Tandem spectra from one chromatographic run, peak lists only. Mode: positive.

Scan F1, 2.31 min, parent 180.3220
120.017(646) 139.022(95) 150.000(338) 152.052(38) 152.989(999) 153.892(20) 156.021(47) 176.897(228)

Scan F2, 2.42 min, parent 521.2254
280.145(75) 333.013(67) 334.927(109) 342.993(71) 344.028(137) 345.996(50) 360.922(86) 361.972(151) 362.933(127) 375.012(985) 376.009(291) 415.074(66) 429.048(51) 461.046(98) 471.076(52) 473.133(52) 488.995(201) 490.130(106) 491.026(190) 501.162(63) 503.056(999) 504.054(221)

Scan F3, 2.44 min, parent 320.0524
123.162(27) 161.951(204) 189.949(117) 192.001(31) 244.990(24) 262.041(27) 262.866(25) 269.023(28) 272.070(76) 283.992(27) 288.015(56) 289.107(56) 290.074(999) 291.063(77) 298.802(27) 300.027(83) 300.252(58) 301.008(148) 302.110(69) 303.042(54) 304.126(54) 308.103(26)

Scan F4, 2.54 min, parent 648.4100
211.944(45) 310.932(68) 311.910(37) 319.922(32) 321.950(46) 331.913(31) 332.906(48) 333.983(109) 334.979(225) 361.873(88) 362.953(122) 364.924(110) 391.008(39) 391.957(999) 392.917(259) 393.807(34) 394.010(38) 441.047(32) 461.096(33) 489.127(29) 498.582(34) 519.961(44)

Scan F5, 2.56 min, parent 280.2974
120.042(42) 148.036(44) 150.042(12) 153.041(115) 154.048(40) 180.036(999) 181.042(87) 182.039(104) 189.078(14) 220.056(20) 229.977(11) 231.103(32) 248.064(37) 249.066(19) 252.123(28) 261.031(14) 262.075(29)

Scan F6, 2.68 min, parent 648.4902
310.972(35) 311.884(49) 321.895(44) 332.979(42) 333.944(66) 334.930(212) 335.969(42) 350.938(32) 358.962(34) 360.901(42) 361.910(108) 362.921(28) 364.981(150) 389.957(34) 391.955(999) 392.928(297) 393.891(76) 441.129(29) 459.075(31) 520.048(54) 521.076(46) 598.995(29)

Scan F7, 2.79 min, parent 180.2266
120.112(290) 121.052(70) 122.964(125) 144.959(81) 145.990(70) 148.030(231) 148.895(150) 149.806(160) 152.147(82) 153.074(586) 155.959(69) 158.834(167) 159.965(999) 160.933(129) 161.174(64) 162.990(69) 165.927(61) 178.147(58)

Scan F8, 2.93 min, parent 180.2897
120.077(588) 121.992(173) 138.928(133) 147.985(341) 149.002(512) 150.043(166) 152.968(999) 153.135(269) 155.865(124) 158.897(169) 159.868(524) 163.022(262) 167.990(132)

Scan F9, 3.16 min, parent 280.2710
120.096(17) 148.074(35) 150.005(14) 153.034(104) 154.019(20) 180.024(999) 181.041(60) 182.061(106) 183.012(12) 225.101(12) 226.104(11) 230.057(47) 248.104(27) 249.102(22) 252.112(33) 261.014(28) 262.007(21)

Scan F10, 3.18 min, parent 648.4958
307.968(47) 311.926(64) 319.960(35) 321.927(47) 332.945(35) 333.960(67) 334.957(176) 335.961(35) 336.852(45) 348.905(37) 352.041(57) 360.977(53) 361.937(68) 362.937(46) 364.947(163) 391.936(999) 392.948(304) 393.939(36) 489.007(47) 520.057(91) 521.072(33) 617.030(32)

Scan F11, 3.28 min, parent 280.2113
120.089(26) 123.019(19) 148.044(40) 149.048(15) 150.029(21) 153.038(107) 153.942(14) 164.975(15) 166.003(13) 180.036(999) 181.056(73) 182.060(124) 208.108(19) 230.117(24) 231.151(17) 248.102(14) 249.087(18) 250.096(16) 252.112(30) 259.955(32) 262.087(14) 263.109(13)

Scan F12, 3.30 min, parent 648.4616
283.968(45) 307.955(26) 311.978(52) 320.102(33) 321.942(57) 333.911(84) 334.974(231) 360.990(35) 361.926(98) 362.947(53) 364.929(149) 365.913(27) 389.026(31) 391.944(999) 392.941(348) 414.976(27) 460.993(35) 489.015(51) 519.898(82) 520.977(51) 628.883(27) 629.993(32)

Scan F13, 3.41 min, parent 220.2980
106.145(75) 107.000(50) 135.117(83) 146.993(211) 148.116(76) 150.179(176) 160.087(53) 161.066(787) 162.016(235) 172.022(96) 174.049(94) 174.990(77) 179.928(53) 190.021(59) 190.991(97) 197.834(105) 199.987(62) 201.022(211) 202.130(999) 203.027(456) 216.269(77)

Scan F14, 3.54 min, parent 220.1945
105.085(28) 109.022(29) 120.084(51) 138.084(44) 156.054(48) 160.042(34) 161.124(999) 162.029(52) 171.961(37) 173.022(31) 176.029(95) 185.053(53) 189.959(40) 196.840(28) 200.127(109) 201.023(137) 202.105(258) 202.989(45)

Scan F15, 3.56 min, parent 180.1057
100.084(92) 119.918(732) 123.100(228) 133.146(113) 137.024(271) 148.959(228) 150.021(146) 152.996(999) 155.990(208) 159.931(642) 161.959(134) 162.958(152) 163.895(111) 177.989(175)

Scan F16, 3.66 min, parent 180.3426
119.103(272) 120.141(398) 121.145(232) 122.901(509) 133.112(117) 137.021(121) 146.928(286) 147.987(746) 148.928(87) 153.041(999) 159.021(191) 160.038(867) 161.086(468) 167.994(402)

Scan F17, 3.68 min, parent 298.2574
120.083(15) 137.091(13) 153.026(32) 180.054(473) 181.019(37) 182.082(27) 278.733(11) 279.091(39) 280.062(999) 280.806(19) 281.071(46)

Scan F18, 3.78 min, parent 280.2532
120.060(35) 123.121(15) 136.985(24) 138.047(18) 148.013(42) 149.001(14) 149.991(14) 153.038(112) 154.043(17) 167.948(14) 180.042(999) 181.040(46) 182.022(101) 230.072(34) 231.093(16) 232.080(28) 248.001(14) 249.049(29) 252.127(35) 260.069(19) 261.054(17) 262.144(31)

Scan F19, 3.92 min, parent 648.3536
307.908(43) 311.966(66) 333.854(61) 334.933(170) 336.035(39) 350.042(65) 352.050(106) 361.947(150) 362.937(68) 363.929(44) 364.941(170) 366.010(58) 391.953(999) 392.909(273) 459.046(52) 489.019(43) 520.044(50) 521.045(49) 586.029(45) 611.987(49) 617.093(41) 629.116(69)

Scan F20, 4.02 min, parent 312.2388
117.068(67) 145.050(691) 146.053(104) 150.035(64) 152.111(48) 175.007(55) 176.112(48) 177.020(999) 178.031(117) 188.010(508) 188.968(50) 191.884(33) 193.037(43) 205.999(18) 231.147(20) 238.030(27) 265.930(19) 279.906(24) 292.124(37) 293.178(21) 294.107(70) 295.220(31)

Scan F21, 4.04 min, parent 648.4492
310.936(51) 311.985(53) 321.946(78) 333.946(97) 334.985(193) 352.083(173) 362.025(102) 362.902(76) 364.948(145) 391.103(52) 391.963(999) 392.926(361) 441.039(66) 461.046(51) 474.017(52) 489.056(52) 519.798(50) 520.058(64) 521.071(84) 629.081(100) 630.046(64) 631.071(52)

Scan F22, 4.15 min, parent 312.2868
117.046(172) 145.092(619) 172.163(131) 175.006(212) 176.995(999) 188.057(971) 193.062(136) 205.996(129) 238.031(209) 252.020(154) 263.042(688) 264.081(184) 265.115(134) 266.113(137) 267.095(236) 281.052(224) 281.238(141) 291.991(257) 293.073(693) 294.060(380) 295.147(341) 298.068(143)

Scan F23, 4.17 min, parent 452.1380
276.130(126) 320.143(999) 321.105(259) 343.940(124) 375.048(97) 392.147(144) 402.158(116) 405.106(103) 414.094(106) 415.161(178) 417.096(126) 418.130(193) 419.163(241) 420.189(163) 421.114(216) 422.075(115) 425.128(93) 432.106(319) 433.143(718) 434.144(438) 435.143(420) 436.145(127)

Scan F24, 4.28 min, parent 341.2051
121.060(18) 137.078(15) 139.017(21) 187.020(13) 197.021(17) 249.045(13) 271.046(41) 280.930(12) 291.042(22) 294.229(11) 295.128(11) 300.097(38) 305.092(304) 306.129(99) 309.058(24) 310.106(29) 311.136(20) 313.046(12) 321.116(52) 322.150(31) 323.113(999) 324.080(183)

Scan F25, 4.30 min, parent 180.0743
120.029(504) 148.007(714) 152.968(794) 158.865(608) 159.998(913) 160.838(471) 161.048(999) 168.183(832)

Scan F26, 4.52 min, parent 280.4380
120.007(37) 137.024(38) 147.991(23) 150.094(26) 151.122(17) 153.051(101) 167.983(23) 177.054(24) 180.022(999) 181.051(39) 182.058(116) 184.040(16) 195.982(14) 230.116(25) 238.191(30) 248.053(43) 249.049(35) 252.099(56) 260.948(20) 261.167(27) 262.077(27) 263.068(78)

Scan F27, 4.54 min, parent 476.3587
301.055(73) 353.108(80) 372.241(94) 413.933(73) 415.094(188) 416.953(140) 418.054(114) 418.966(90) 423.080(95) 431.137(116) 440.166(115) 441.104(116) 442.129(106) 443.139(138) 444.170(94) 445.125(149) 446.128(98) 457.121(501) 458.112(578) 458.660(124) 459.173(999) 460.256(352)

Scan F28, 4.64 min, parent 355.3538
121.049(23) 137.112(13) 256.038(10) 287.061(12) 305.129(314) 306.147(61) 313.076(16) 319.148(21) 323.140(999) 324.137(101) 336.047(36) 337.152(376) 338.106(100)

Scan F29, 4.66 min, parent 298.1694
125.032(33) 153.108(35) 154.032(26) 180.022(538) 182.027(78) 187.135(26) 188.171(25) 198.066(223) 199.093(26) 204.093(52) 205.064(34) 220.067(418) 221.062(64) 228.068(34) 236.142(46) 246.081(140) 247.096(69) 260.084(109) 278.105(660) 279.174(135) 280.061(999) 281.111(58)

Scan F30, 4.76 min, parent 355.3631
170.991(62) 176.026(66) 226.085(65) 226.866(62) 272.140(191) 278.102(129) 293.033(82) 294.990(85) 305.114(531) 306.094(119) 309.969(68) 319.167(131) 322.063(90) 323.095(999) 324.157(84) 327.072(107) 336.108(290) 337.134(494) 338.109(292) 338.983(106) 340.861(64) 344.079(79)

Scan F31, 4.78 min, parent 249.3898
112.079(52) 129.156(101) 131.077(179) 133.041(99) 142.979(54) 157.063(100) 159.094(454) 161.048(161) 185.021(52) 187.038(999) 188.048(97) 189.018(662) 198.942(134) 202.959(57) 204.032(195) 206.247(51) 215.958(74) 217.055(280) 219.081(52) 221.072(402) 231.068(638) 232.071(72)

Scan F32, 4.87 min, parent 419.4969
183.023(50) 217.081(32) 221.108(20) 249.115(519) 250.031(86) 306.007(20) 307.094(24) 339.058(18) 355.050(43) 356.079(36) 359.086(20) 360.062(22) 369.022(25) 370.234(29) 371.162(33) 386.062(34) 387.114(136) 391.037(21) 400.177(79) 401.103(999) 402.107(306) 403.134(43)

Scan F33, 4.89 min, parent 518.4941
324.145(26) 325.063(11) 342.143(101) 343.112(41) 368.123(64) 369.090(29) 386.116(999) 387.094(232) 388.055(31) 474.092(44) 475.197(12) 499.162(11) 500.133(24)

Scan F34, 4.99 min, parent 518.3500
312.060(32) 342.119(114) 355.050(127) 368.111(71) 386.139(999) 387.067(257) 389.022(33) 441.078(32) 458.166(31) 469.165(30) 470.166(27) 472.053(40) 473.060(49) 474.051(108) 482.203(27) 483.070(37) 484.117(28) 486.129(32) 499.057(119) 500.118(122) 501.123(98) 502.090(66)

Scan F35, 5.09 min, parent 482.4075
222.146(26) 261.075(30) 286.138(27) 324.972(17) 354.148(30) 368.112(25) 372.069(20) 396.138(17) 436.141(15) 438.199(17) 440.010(23) 446.206(35) 447.129(16) 448.059(21) 449.126(17) 451.043(19) 455.225(21) 463.130(42) 464.129(999) 465.129(321) 466.131(125) 471.491(21)

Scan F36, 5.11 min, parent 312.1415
117.060(166) 143.038(138) 145.039(999) 146.081(110) 161.961(132) 162.979(304) 165.015(145) 177.013(582) 177.988(91) 186.012(121) 188.011(318) 192.054(123) 218.078(246) 247.137(135) 248.034(112) 254.078(138) 268.056(189) 268.976(131) 292.081(191) 293.062(168) 294.011(259) 294.945(113)

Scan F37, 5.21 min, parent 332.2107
120.114(22) 148.007(55) 149.020(29) 164.030(21) 167.060(26) 180.020(999) 181.076(47) 196.022(75) 198.091(60) 214.028(203) 215.115(38) 249.094(17) 266.082(58) 279.036(20) 286.139(18) 296.097(911) 297.104(118) 312.180(22) 313.049(62) 313.299(58) 314.036(313) 315.048(48)

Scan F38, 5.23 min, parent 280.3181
137.097(70) 139.035(42) 147.906(86) 148.963(41) 153.104(79) 154.063(36) 165.087(101) 168.003(49) 178.036(39) 180.010(999) 181.033(127) 182.063(235) 230.167(54) 231.096(74) 232.969(36) 248.157(79) 249.089(75) 252.136(76) 260.073(77) 261.003(100) 262.113(74) 263.144(71)

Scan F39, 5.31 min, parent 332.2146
180.036(62) 196.021(34) 197.968(18) 214.034(23) 296.101(999) 297.117(136) 313.058(11) 313.338(16) 314.071(140) 315.032(27)

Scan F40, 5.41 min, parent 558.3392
443.022(21) 457.091(54) 458.043(39) 470.068(999) 471.080(340) 472.046(100) 482.105(74) 483.038(26) 486.053(22) 496.062(69) 497.107(55) 498.026(35) 499.102(20) 512.137(20) 513.060(26) 514.053(225) 515.100(220) 516.037(50) 539.587(22) 540.007(142) 541.055(98) 542.160(27)

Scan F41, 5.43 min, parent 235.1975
121.112(61) 131.111(273) 133.016(59) 135.018(74) 147.047(96) 149.057(51) 159.106(183) 163.041(291) 164.975(483) 171.084(51) 173.122(146) 175.038(172) 176.085(117) 189.072(330) 191.062(823) 192.010(139) 193.019(335) 205.077(82) 207.043(999) 215.122(130) 217.049(325) 219.997(586)

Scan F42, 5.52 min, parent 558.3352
430.119(91) 458.078(112) 470.051(999) 471.072(267) 472.006(99) 478.144(92) 482.017(96) 483.025(95) 496.122(148) 497.146(153) 498.070(928) 512.123(105) 514.052(340) 515.095(200) 520.985(96) 522.114(150) 539.197(279) 540.092(345) 541.074(252) 541.290(167) 542.004(311) 542.223(91)

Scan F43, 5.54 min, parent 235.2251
157.143(452) 159.137(223) 161.011(144) 163.134(122) 165.050(255) 173.055(284) 175.003(197) 187.144(126) 189.039(720) 191.090(999) 193.071(426) 199.138(104) 204.996(219) 207.056(959) 209.957(160) 214.841(168) 215.075(755) 216.084(312) 217.017(476) 217.187(222) 220.067(605) 225.022(136)

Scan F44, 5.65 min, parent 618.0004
320.095(999) 357.140(185) 410.972(92) 455.129(78) 460.119(84) 481.133(400) 482.126(130) 486.038(107) 488.085(148) 489.091(128) 490.123(78) 502.099(94) 530.099(101) 555.902(137) 573.061(93) 581.192(93) 583.076(90) 585.123(136) 598.034(199) 599.037(270) 600.082(269) 601.143(271)

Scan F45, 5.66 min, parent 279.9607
136.136(36) 138.056(30) 148.037(88) 148.971(39) 149.982(70) 153.068(106) 165.944(55) 180.027(999) 182.076(181) 183.947(41) 196.171(30) 210.001(78) 220.168(74) 231.042(81) 248.005(58) 249.112(50) 252.073(91) 255.990(269) 257.019(46) 260.067(60) 261.148(60) 262.131(57)

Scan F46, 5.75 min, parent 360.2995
111.083(130) 129.058(17) 197.027(67) 213.079(17) 215.019(46) 239.016(25) 257.045(132) 258.036(22) 281.023(63) 282.049(11) 307.056(71) 308.100(10) 324.316(13) 325.053(999) 326.085(205) 327.050(12) 343.045(291) 344.018(44)

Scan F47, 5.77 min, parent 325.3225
111.055(999) 111.977(18) 128.964(32) 136.922(20) 153.035(46) 197.053(137) 203.039(31) 210.961(21) 215.007(70) 221.022(27) 239.070(246) 239.836(19) 240.213(32) 255.147(19) 265.079(53) 281.045(710) 282.054(78) 287.998(21) 288.710(20) 293.147(18) 307.041(379) 308.120(77)

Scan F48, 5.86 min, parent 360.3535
111.075(116) 180.083(25) 196.966(20) 215.009(36) 238.989(41) 242.012(52) 256.740(43) 257.065(55) 281.088(67) 298.057(20) 307.037(43) 310.070(16) 310.961(16) 313.260(24) 323.999(18) 325.065(999) 326.008(99) 329.035(16) 340.936(16) 341.297(42) 342.107(90) 343.041(392)

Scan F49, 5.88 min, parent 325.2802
111.081(999) 197.066(119) 214.940(128) 226.128(159) 239.050(350) 246.996(113) 261.946(759) 265.086(150) 278.140(122) 279.138(267) 280.952(193) 291.090(104) 293.002(240) 302.947(250) 305.116(864) 306.019(506) 306.291(265) 307.107(704) 308.127(117) 321.174(148) 321.377(152) 323.015(108)

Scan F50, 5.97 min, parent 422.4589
191.967(73) 212.000(67) 219.969(171) 221.927(66) 236.004(103) 236.997(104) 238.014(999) 238.999(434) 239.998(324) 241.041(71) 256.972(294) 322.034(65) 340.020(67) 348.053(61) 350.033(198) 360.054(81) 386.101(393) 392.165(58) 403.191(87) 404.062(845) 405.153(209) 406.067(58)

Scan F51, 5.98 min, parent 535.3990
238.986(38) 276.011(26) 288.985(28) 375.069(23) 375.975(106) 377.042(42) 378.085(51) 407.027(999) 408.018(502) 409.043(95) 417.990(26) 433.245(26) 482.207(25) 486.066(44) 487.081(37) 491.034(21) 504.129(182) 505.190(50) 516.141(49) 517.114(55) 518.132(146) 519.204(62)

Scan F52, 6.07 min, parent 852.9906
398.298(214) 399.314(65) 507.053(11) 560.307(25) 561.340(14) 562.259(10) 619.102(12) 706.438(999) 707.405(361) 707.804(24) 708.418(88)

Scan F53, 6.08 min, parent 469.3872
237.087(104) 238.023(20) 255.022(19) 323.077(93) 324.090(13) 331.084(10) 341.021(20) 341.932(12) 347.088(31) 365.059(113) 366.044(29) 433.083(27) 450.130(26) 451.110(999) 452.096(242) 453.224(17)

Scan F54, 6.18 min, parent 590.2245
448.066(34) 466.157(41) 468.044(32) 480.054(36) 484.108(27) 488.083(37) 508.077(30) 510.075(441) 511.058(167) 512.041(49) 526.109(25) 528.040(339) 529.082(168) 530.085(48) 547.094(30) 554.061(374) 555.002(171) 556.039(38) 570.030(38) 572.036(999) 573.035(322) 574.009(52)

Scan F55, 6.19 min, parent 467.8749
189.042(22) 197.064(19) 235.050(83) 236.041(17) 237.012(33) 253.039(35) 321.034(77) 322.053(14) 322.986(14) 338.903(17) 339.084(22) 345.031(29) 346.012(13) 363.071(107) 364.061(34) 365.126(17) 405.210(11) 431.110(43) 448.377(28) 449.107(999) 450.126(204) 451.104(143)

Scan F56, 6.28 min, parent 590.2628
338.030(22) 463.132(28) 466.109(73) 468.158(68) 480.061(27) 480.257(23) 488.037(30) 510.042(387) 511.024(155) 512.046(58) 528.085(449) 529.073(157) 530.081(26) 541.983(29) 547.070(22) 554.040(318) 555.001(255) 556.012(54) 571.054(27) 572.023(999) 573.020(350) 574.074(103)

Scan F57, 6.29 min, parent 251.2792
137.022(13) 191.035(11) 192.986(15) 194.928(13) 205.085(21) 207.074(228) 209.161(12) 221.022(808) 221.991(44) 233.042(999) 234.030(46)

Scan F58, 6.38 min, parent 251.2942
128.987(10) 139.088(13) 150.120(17) 151.096(14) 163.091(12) 168.090(24) 177.131(13) 177.976(11) 179.092(13) 188.946(42) 191.074(25) 193.053(14) 205.124(33) 207.043(183) 209.030(26) 221.026(855) 222.014(47) 231.142(14) 233.036(999) 234.071(41)

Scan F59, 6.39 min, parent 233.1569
145.084(45) 147.022(91) 149.130(33) 159.053(29) 161.147(28) 162.076(44) 163.113(40) 170.959(29) 173.061(114) 175.066(35) 177.044(611) 180.991(31) 186.022(45) 187.087(224) 188.947(56) 191.120(157) 201.928(32) 205.021(999) 213.102(106) 215.130(51) 218.080(56) 222.960(51)

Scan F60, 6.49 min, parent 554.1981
233.071(149) 459.059(111) 462.075(101) 474.075(122) 475.042(110) 477.035(123) 490.052(101) 493.051(149) 503.009(366) 507.072(115) 508.049(112) 517.993(171) 519.068(108) 521.006(999) 522.031(361) 523.011(108) 535.042(134) 536.055(404) 537.046(861) 538.043(243) 539.011(420) 539.993(122)

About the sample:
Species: Fungi
Acquired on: amaZon X
Preparation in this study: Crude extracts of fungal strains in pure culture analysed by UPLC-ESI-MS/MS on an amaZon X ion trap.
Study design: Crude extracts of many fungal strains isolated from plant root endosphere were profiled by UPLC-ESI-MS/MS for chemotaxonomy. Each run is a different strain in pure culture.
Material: crude extract of pure fungal culture
Method: UPLC-ESI-MS/MS, amaZon X
Setting: root endosphere isolate
Study: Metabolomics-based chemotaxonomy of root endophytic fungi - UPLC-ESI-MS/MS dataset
